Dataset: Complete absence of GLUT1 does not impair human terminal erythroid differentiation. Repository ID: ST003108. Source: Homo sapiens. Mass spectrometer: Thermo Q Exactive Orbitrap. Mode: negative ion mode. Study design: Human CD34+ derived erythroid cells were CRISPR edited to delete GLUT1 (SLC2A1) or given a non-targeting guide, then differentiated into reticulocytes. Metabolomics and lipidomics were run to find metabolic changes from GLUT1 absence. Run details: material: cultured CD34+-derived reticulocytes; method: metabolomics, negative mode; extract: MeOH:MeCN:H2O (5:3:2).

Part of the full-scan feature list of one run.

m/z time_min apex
653.459 2.62 6.9e3
155.106 2.62 6.5e3
550.315 2.63 2.9e4
475.382 2.63 2.1e4
434.318 2.63 1.6e4
142.923 2.63 1.2e4
352.205 2.63 7.0e3
543.324 2.64 3.4e4
832.512 2.64 8.5e3
663.487 2.64 7.2e3
876.506 2.64 6.4e3
821.566 2.65 2.2e4
844.606 2.65 1.6e4
672.453 2.65 1.4e4
842.590 2.65 7.4e3
706.572 2.65 6.9e3
229.144 2.65 6.0e3
381.374 2.65 5.8e3
288.072 2.65 9.0e3
298.046 2.66 3.5e4
609.528 2.66 3.4e4
299.044 2.66 3.0e4
74.989 2.66 2.7e4
576.330 2.66 1.4e4
92.020 2.66 1.3e4
598.130 2.66 1.3e4
787.532 2.66 7.8e3
365.088 2.66 7.0e3
764.579 2.66 6.5e3
115.002 2.66 5.3e3
552.202 2.66 6.5e3
229.108 2.67 6.5e3
716.612 2.67 6.3e3
487.418 2.67 5.2e3
711.447 2.68 1.6e4
289.087 2.68 9.4e3
761.579 2.68 7.7e3
145.086 2.68 5.6e3
71.012 2.68 2.2e4
831.595 2.68 1.9e4
643.575 2.68 1.2e4
146.965 2.68 8.2e3
476.385 2.68 8.0e3
238.912 2.68 7.9e3
846.621 2.68 7.1e3
299.099 2.68 6.7e3
721.501 2.68 5.7e3
391.357 2.69 1.4e4
431.210 2.69 1.0e4
298.156 2.69 6.5e3
299.259 2.70 4.2e4
337.311 2.70 1.4e4
744.555 2.71 6.2e4
834.529 2.71 3.9e4
808.513 2.71 2.7e4
832.606 2.71 1.8e4
795.550 2.71 1.8e4
431.214 2.71 1.4e4
820.563 2.71 1.3e4
816.576 2.71 1.2e4
770.570 2.71 1.1e4
698.513 2.71 9.4e3
779.561 2.71 8.0e3
788.581 2.71 6.8e3
699.477 2.71 5.9e4
838.559 2.71 5.7e4
478.293 2.71 3.9e4
618.484 2.71 3.2e4
746.513 2.71 3.2e4
446.241 2.71 3.1e4
723.980 2.71 2.8e4
785.669 2.71 2.5e4
724.524 2.71 2.1e4
788.522 2.71 1.9e4
910.454 2.71 1.8e4
686.970 2.71 1.8e4
796.547 2.71 1.7e4
728.560 2.71 1.6e4
822.569 2.71 1.5e4
806.582 2.71 1.3e4
746.557 2.71 1.2e4
431.317 2.71 1.2e4
455.276 2.71 1.1e4
862.559 2.71 9.9e3
672.956 2.71 9.0e3
221.081 2.71 8.1e3
378.276 2.71 8.0e3
692.972 2.71 7.9e3
110.974 2.71 6.7e3
742.531 2.71 6.5e3
847.442 2.71 5.9e3
189.058 2.71 5.6e3
367.244 2.72 1.2e4
92.926 2.72 1.1e4
73.028 2.72 8.8e3
331.284 2.72 7.4e3
461.363 2.72 5.8e3
100.924 2.72 4.9e3
715.610 2.73 1.3e4
219.102 2.73 7.9e3
257.103 2.73 7.4e3
218.852 2.73 5.8e3
571.512 2.73 6.4e4
337.205 2.73 1.0e4
737.496 2.73 7.9e3
119.945 2.73 6.1e3
198.063 2.74 1.4e4
243.160 2.74 7.3e3
393.300 2.75 1.6e4
199.133 2.75 7.8e3
118.028 2.75 7.2e3
170.045 2.75 6.9e3
125.023 2.75 6.8e3
865.578 2.75 6.2e3
437.327 2.75 2.2e4
146.965 2.75 8.1e3
213.055 2.75 8.0e3
240.076 2.75 8.0e3
288.072 2.75 7.9e3
101.059 2.75 6.9e3
227.165 2.75 5.9e3
102.955 2.75 5.6e3
327.254 2.76 1.0e4
735.522 2.76 9.4e3
187.060 2.76 9.1e3
773.533 2.77 4.1e4
582.378 2.77 2.2e4
381.337 2.77 1.4e4
725.994 2.77 1.1e4
705.479 2.77 1.1e4
534.320 2.77 9.0e3
800.548 2.77 6.9e3
229.107 2.77 6.5e3
681.550 2.77 6.4e3
751.546 2.77 6.3e3
138.894 2.77 6.2e3
130.943 2.77 6.1e3
131.033 2.77 5.7e3
160.942 2.77 4.8e3
568.361 2.77 5.1e4
642.575 2.77 4.1e4
580.359 2.77 3.4e4
690.581 2.77 2.8e4
794.546 2.77 2.6e4
578.346 2.77 1.7e4
155.000 2.77 1.1e4
525.310 2.77 1.0e4
725.530 2.77 1.0e4
709.462 2.77 8.6e3
535.350 2.77 8.1e3
663.487 2.77 7.5e3
327.180 2.77 5.4e3
268.236 2.78 2.2e4
530.325 2.78 1.9e4
809.516 2.78 1.4e4
213.149 2.79 1.5e4
142.050 2.79 1.1e4
199.097 2.79 8.3e3
593.392 2.79 7.4e3
94.923 2.79 6.6e3
367.358 2.79 6.3e3
96.007 2.79 6.0e3
75.007 2.80 9.9e3
347.262 2.80 9.2e3
150.008 2.80 6.4e3
159.029 2.80 7.9e3
179.988 2.80 5.2e3
330.291 2.81 1.2e4
407.316 2.81 1.1e4
201.076 2.81 1.0e4
100.924 2.81 7.0e3
109.039 2.81 7.0e3
287.113 2.81 5.6e3
305.248 2.82 5.2e4
558.334 2.82 2.0e4
569.365 2.82 1.8e4
585.351 2.82 1.2e4
799.549 2.82 8.7e3
158.081 2.82 7.3e3
271.118 2.82 7.2e3
761.578 2.82 5.9e3
539.325 2.82 5.5e3
155.106 2.82 5.1e3
859.537 2.84 1.9e4
282.244 2.84 1.6e4
595.371 2.84 1.2e4
431.217 2.84 1.1e4
729.563 2.84 8.7e3
608.525 2.84 8.3e3
216.054 2.84 8.1e3
895.512 2.84 8.0e3
462.116 2.84 6.7e3
97.064 2.84 6.4e3
207.138 2.84 6.2e3
405.303 2.84 6.1e3
154.964 2.84 4.7e3
421.295 2.84 3.0e4
547.421 2.84 1.6e4
436.282 2.84 1.6e4
772.528 2.84 1.6e4
392.319 2.84 1.2e4
692.470 2.84 9.7e3
303.233 2.84 8.9e3
158.911 2.84 8.4e3
219.102 2.84 8.1e3
409.254 2.84 8.1e3
231.087 2.84 7.8e3
160.910 2.84 6.6e3
709.964 2.84 6.3e3
111.007 2.84 6.0e3
634.372 2.84 5.6e3
671.949 2.85 1.3e4
355.285 2.85 1.3e4
906.615 2.85 1.0e4
216.012 2.85 8.8e3
125.899 2.85 7.7e3
860.609 2.85 6.7e3
481.332 2.86 5.3e4
183.102 2.86 7.4e3
152.034 2.86 6.7e3
269.248 2.87 4.9e4
341.269 2.87 3.3e4
896.587 2.87 1.2e4
549.383 2.87 6.7e3
156.990 2.87 6.6e3
150.988 2.87 5.9e3
352.205 2.87 1.1e4
768.546 2.87 9.6e3
255.088 2.87 5.9e3
163.039 2.87 5.3e3
719.534 2.87 5.1e3
170.045 2.87 5.0e3
99.007 2.87 4.9e3
639.128 2.87 4.7e3
136.897 2.88 3.4e4
672.453 2.88 1.1e4
175.078 2.88 7.4e3
539.325 2.88 6.7e3
425.185 2.88 6.7e3
687.473 2.88 6.2e3
298.046 2.88 5.7e3
124.039 2.88 5.6e3
253.093 2.88 5.4e3
700.984 2.89 6.5e3
161.044 2.89 8.4e3
596.348 2.89 5.2e3
242.176 2.90 6.2e4
150.001 2.90 1.2e4
366.221 2.90 7.7e3
311.117 2.90 7.0e3
179.988 2.90 6.2e3
221.066 2.90 6.1e3
154.964 2.92 1.0e4
288.072 2.92 9.6e3
173.117 2.92 9.4e3
215.128 2.92 6.3e3
180.032 2.93 3.7e4
313.191 2.93 2.3e4
131.989 2.93 1.9e4
192.910 2.93 1.5e4
102.018 2.93 8.2e3
115.002 2.93 7.9e3
323.220 2.93 3.9e4
337.236 2.93 3.3e4
897.812 2.93 2.1e4
529.279 2.93 1.9e4
130.943 2.93 1.1e4
327.180 2.93 9.9e3
152.001 2.93 9.1e3
729.625 2.94 5.9e4
598.497 2.94 3.5e4
533.453 2.94 3.5e4
266.151 2.94 3.1e4
136.897 2.94 2.9e4
647.306 2.94 2.5e4
495.317 2.94 2.2e4
561.437 2.94 2.1e4
418.343 2.94 2.0e4
120.895 2.94 2.0e4
671.446 2.94 1.9e4
149.993 2.94 1.7e4
822.438 2.94 1.7e4
444.244 2.94 1.6e4
529.138 2.94 1.4e4
573.309 2.94 1.4e4
367.271 2.94 1.3e4
649.303 2.94 1.3e4
141.091 2.94 1.1e4
236.096 2.94 1.0e4
239.128 2.94 1.0e4
802.502 2.94 1.0e4
421.226 2.94 9.8e3
139.013 2.94 9.6e3
337.205 2.94 9.4e3
127.039 2.94 9.2e3
135.970 2.94 6.3e4
195.905 2.94 4.0e4
118.898 2.94 3.6e4
755.526 2.94 3.0e4
427.218 2.94 2.8e4
152.885 2.94 2.8e4
371.152 2.94 2.6e4
248.973 2.94 2.3e4
133.990 2.94 1.9e4
199.006 2.94 1.9e4
192.926 2.94 1.6e4
261.025 2.94 1.3e4
339.003 2.94 1.2e4
151.888 2.94 1.1e4
596.121 2.94 1.0e4
141.922 2.94 9.4e3
196.902 2.94 9.3e3
79.956 2.94 9.3e3
159.101 2.95 1.0e4
613.559 2.95 8.6e3
417.340 2.96 6.7e4
441.263 2.96 4.3e4
431.211 2.96 3.3e4
397.254 2.96 3.2e4
487.276 2.96 2.8e4
483.278 2.96 2.5e4
741.498 2.96 2.5e4
823.646 2.96 2.1e4
462.299 2.96 2.0e4
822.648 2.96 2.0e4
331.264 2.96 1.9e4
599.499 2.96 1.9e4
791.543 2.96 1.8e4
600.494 2.96 1.7e4
591.336 2.96 1.6e4
665.316 2.96 1.5e4
241.108 2.96 1.0e4
267.143 2.96 1.0e4
840.568 2.96 9.7e3
838.433 2.96 8.9e3
110.998 2.97 1.9e4
103.038 2.97 6.1e3
614.358 2.98 6.4e4
138.889 2.98 6.3e4
381.174 2.98 5.6e4
590.338 2.98 4.6e4
293.179 2.98 4.1e4
821.647 2.98 3.0e4
443.259 2.98 2.3e4
309.174 2.98 2.3e4
515.281 2.98 2.2e4
457.257 2.98 1.9e4
571.325 2.98 1.4e4
848.453 2.98 1.3e4
558.332 2.98 1.3e4
797.552 2.98 1.2e4
331.284 2.98 1.2e4
399.251 2.98 1.1e4
271.118 2.98 1.0e4
240.063 2.98 1.0e4
656.458 2.98 9.1e3
231.087 2.98 8.9e3
809.516 2.98 8.9e3
442.265 2.98 8.1e3
611.543 2.98 4.5e4
327.254 2.98 1.0e4
391.291 2.98 5.5e3
562.351 2.99 1.2e4
692.972 2.99 9.1e3
437.303 3.00 1.5e4
197.013 3.00 8.6e3
447.332 3.00 1.5e4
461.348 3.00 1.3e4
392.319 3.00 1.0e4
772.528 3.01 2.1e4
672.956 3.01 9.9e3
154.964 3.01 6.2e3
864.576 3.01 6.2e3
158.974 3.02 2.3e4
818.592 3.02 1.8e4
611.328 3.02 1.3e4
513.363 3.02 1.3e4
547.421 3.02 1.1e4
831.594 3.02 9.3e3
145.086 3.02 7.4e3
273.134 3.02 7.1e3
299.149 3.02 6.9e3
217.107 3.02 6.8e3
227.092 3.02 6.5e3
844.607 3.02 6.3e3
671.446 3.02 1.9e4
832.605 3.02 1.5e4
88.039 3.02 1.0e4
243.160 3.02 9.6e3
596.121 3.02 9.3e3
161.044 3.02 8.8e3
806.582 3.02 8.2e3
409.254 3.02 7.2e3
793.557 3.02 6.5e3
135.049 3.02 6.3e3
719.535 3.02 6.1e3
267.233 3.03 2.6e4
559.345 3.03 1.2e4
179.988 3.03 6.4e3
307.264 3.04 5.5e4
